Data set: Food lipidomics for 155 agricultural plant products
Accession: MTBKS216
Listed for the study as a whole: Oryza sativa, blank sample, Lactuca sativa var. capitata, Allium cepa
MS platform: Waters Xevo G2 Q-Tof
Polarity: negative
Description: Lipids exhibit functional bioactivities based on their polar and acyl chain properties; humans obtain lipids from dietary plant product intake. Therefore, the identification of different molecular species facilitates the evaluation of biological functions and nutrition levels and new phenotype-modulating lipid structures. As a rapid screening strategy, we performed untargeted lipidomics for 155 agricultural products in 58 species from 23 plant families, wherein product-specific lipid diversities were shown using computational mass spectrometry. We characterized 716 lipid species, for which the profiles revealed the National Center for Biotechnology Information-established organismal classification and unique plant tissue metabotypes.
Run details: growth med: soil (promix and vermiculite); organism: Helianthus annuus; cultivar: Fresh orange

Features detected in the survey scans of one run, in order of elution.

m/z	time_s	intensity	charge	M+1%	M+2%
219.844	5	8.5e2	-	-	-
162.938	14	9.5e2	-	-	-
146.964	14	8.4e2	-	-	-
429.218	15	7.7e2	-	-	-
134.047	15	1.7e3	-	-	-
179.070	16	2.9e3	1	9	-
341.122	16	7.9e3	-	-	-
129.020	16	9.9e2	-	-	-
145.014	16	9.0e2	-	-	-
173.010	17	6.2e3	-	-	-
142.999	17	4.3e3	1	8	-
112.988	17	2.7e3	-	-	-
441.251	17	1.7e3	-	-	-
219.051	17	1.4e3	-	-	-
193.050	17	1.1e3	-	-	-
153.020	17	9.8e2	-	-	-
329.067	19	1.4e4	1	20	-
345.063	19	5.9e3	1	23	-
315.052	19	5.1e3	1	14	-
273.045	19	4.7e3	-	-	-
365.159	19	1.8e3	-	-	-
363.143	19	1.5e3	-	-	-
100.932	19	1.2e3	-	-	-
423.173	19	9.4e2	-	-	-
377.161	21	4.4e4	1	24	-
379.176	21	3.0e4	1	22	-
233.118	21	2.3e4	1	12	-
277.107	21	2.0e4	1	18	-
279.124	21	1.2e4	1	17	-
425.182	21	1.1e4	1	28	11
415.152	21	1.1e4	1	26	-
215.108	21	1.1e4	1	18	-
249.113	21	8.5e3	-	-	-
299.057	21	8.4e3	-	-	-
359.077	21	7.8e3	1	24	-
261.113	21	5.0e3	1	14	-
442.173	21	4.0e3	-	-	-
285.076	21	3.5e3	-	-	-
178.842	21	3.4e3	-	-	-
259.097	21	3.1e3	-	-	-
